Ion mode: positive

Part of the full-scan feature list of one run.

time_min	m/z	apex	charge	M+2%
16.36	147.931	4.4e1	-	-
16.41	170.096	3.0e1	-	-
16.43	103.956	2.6e1	-	-
16.44	144.983	3.7e1	-	-
16.56	101.070	2.8e2	-	-
16.56	103.958	3.0e1	-	-
16.58	102.094	2.7e1	-	-
16.72	391.279	9.8e1	1	-
16.73	391.285	1.0e2	-	-
16.89	610.180	4.3e1	-	-
17.02	537.161	4.9e1	-	-
17.04	536.167	1.1e2	-	-
17.06	338.338	5.6e2	1	-
17.07	228.194	1.9e2	-	-
17.07	211.168	2.6e1	-	-
17.12	149.933	2.9e1	-	-
17.14	147.933	3.2e1	-	-
17.17	144.983	4.2e1	-	-
17.60	102.128	7.8e1	-	-
17.60	144.984	3.9e1	-	-
17.62	102.090	1.0e2	-	-
17.70	783.183	9.1e1	-	-
17.72	798.169	3.9e1	-	-
17.74	226.951	7.4e1	-	-
17.74	430.911	3.5e1	-	-
17.75	234.962	2.8e1	-	-
17.75	362.924	2.7e1	-	-
17.79	236.964	2.7e1	-	-
17.82	145.953	7.2e2	-	-
17.82	494.803	1.3e2	-	-
17.84	143.958	9.0e2	-	-
17.84	117.961	3.3e2	-	-
17.84	182.964	3.0e2	-	-
17.84	144.981	1.4e2	-	-
17.84	103.959	1.2e2	-	-
17.84	223.987	1.1e2	-	-
17.84	308.883	1.1e2	-	-
17.84	105.957	5.0e1	-	-
17.85	154.968	2.3e2	-	-
17.85	137.965	1.8e2	-	-
17.85	109.969	8.6e1	-	-
17.85	153.961	7.1e1	-	-
17.87	140.953	2.6e2	-	-
17.87	108.963	1.0e2	-	-
17.87	241.883	6.1e1	-	-
17.87	406.782	4.9e1	-	-
17.89	158.007	3.2e1	-	-
17.91	139.966	9.0e1	-	-
17.91	111.970	8.3e1	-	-
17.91	365.784	4.7e1	-	-
17.91	318.793	3.8e1	-	-
17.92	141.956	8.6e2	-	-
17.92	142.964	1.4e2	-	-
17.92	259.869	9.9e1	-	-
17.92	263.865	9.7e1	-	-
17.92	481.713	3.5e1	-	-
17.94	258.882	2.4e2	-	-
17.94	112.957	1.9e2	-	-
17.94	275.889	1.1e2	-	-
17.94	260.874	9.9e1	-	-
17.94	155.002	9.8e1	-	-
17.94	149.954	6.9e1	-	-
17.94	525.702	5.5e1	-	-
17.94	187.963	5.1e1	-	-
17.94	131.973	4.3e1	-	-
17.94	640.616	3.8e1	-	-
17.94	127.456	2.7e1	-	-
17.96	303.878	2.2e2	-	-
17.96	246.861	2.1e2	-	-
17.96	408.783	1.9e2	-	-
17.96	114.969	1.7e2	-	-
17.96	128.952	1.6e2	-	-
17.96	287.887	1.3e2	-	-
17.96	159.967	1.1e2	-	-
17.96	363.785	7.5e1	-	-
17.96	261.870	6.2e1	-	-
17.96	512.812	6.1e1	-	-
17.96	454.771	4.3e1	-	-
17.96	409.776	4.1e1	-	-
17.96	201.006	3.9e1	-	-
17.96	244.867	3.3e1	-	-
17.96	204.970	2.7e1	-	-
17.97	113.962	6.9e2	-	-
17.97	262.859	9.6e1	-	-
17.97	117.935	9.2e1	-	-
17.97	136.461	6.5e1	-	-
17.97	416.794	3.4e1	-	-
17.97	509.707	3.4e1	-	-
17.99	158.960	6.4e2	-	-
17.99	640.605	4.6e1	-	-
17.99	133.975	3.2e1	-	-
17.99	521.672	3.1e1	-	-
17.99	493.710	2.7e1	-	-
18.01	301.857	9.0e1	-	-
18.01	480.688	7.5e1	-	-
18.01	156.969	7.1e1	-	-
18.01	639.599	3.3e1	-	-
18.01	643.602	2.7e1	-	-
18.02	130.967	2.0e2	-	-
18.02	519.677	3.9e1	-	-
18.02	445.764	3.8e1	-	-
18.02	477.680	3.7e1	-	-
18.02	474.683	3.5e1	-	-
18.02	405.754	3.1e1	-	-
18.02	450.766	2.7e1	-	-
18.04	257.853	7.6e1	-	-
18.04	253.855	4.8e1	-	-
18.04	444.755	4.1e1	-	-
18.04	523.676	4.0e1	-	-
18.04	477.690	3.7e1	-	-
18.04	517.674	3.1e1	-	-
18.04	516.671	2.9e1	-	-
18.06	259.855	9.6e1	-	-
18.06	299.873	5.7e1	-	-
18.06	443.765	4.5e1	-	-
18.06	255.852	4.4e1	-	-
18.06	403.750	3.7e1	-	-
18.06	515.677	3.3e1	-	-
18.06	636.597	3.2e1	-	-
18.06	402.752	2.9e1	-	-
18.08	640.594	2.9e1	-	-
18.09	441.760	4.6e1	-	-
18.09	439.763	3.6e1	-	-
18.09	592.634	3.0e1	-	-
18.09	405.745	3.0e1	-	-
18.09	781.482	2.6e1	-	-
18.11	399.743	3.1e1	-	-
18.11	444.767	3.0e1	-	-
18.13	439.754	3.5e1	-	-
18.16	303.870	8.3e1	-	-
18.16	259.852	6.0e1	-	-
18.23	380.839	3.7e1	-	-
18.25	447.766	2.7e1	-	-
18.31	383.839	4.1e1	-	-
18.33	382.839	3.9e1	-	-
18.33	386.842	3.2e1	-	-
18.38	159.964	3.3e1	-	-
18.42	139.962	2.6e1	-	-
18.47	139.990	4.3e1	-	-
18.48	383.842	3.1e1	-	-
18.48	137.964	2.8e1	-	-
18.52	142.965	4.8e1	-	-
18.55	303.873	2.8e1	-	-
18.55	125.965	2.6e1	-	-
18.57	139.986	5.0e1	-	-
18.57	142.993	3.5e1	-	-
18.70	114.961	4.9e1	-	-
18.79	139.989	4.9e1	-	-
18.81	297.084	3.6e1	1	-
18.81	117.938	2.9e1	-	-
18.84	186.958	8.2e1	-	-
18.86	186.983	4.1e1	-	-
18.94	114.957	4.5e1	-	-
18.99	182.964	4.2e1	-	-
18.99	115.966	2.9e1	-	-
19.08	114.962	4.1e1	-	-
19.10	163.947	2.9e1	-	-
19.18	281.051	2.8e1	-	-
19.32	140.954	2.8e1	-	-
19.37	297.080	4.5e1	-	-
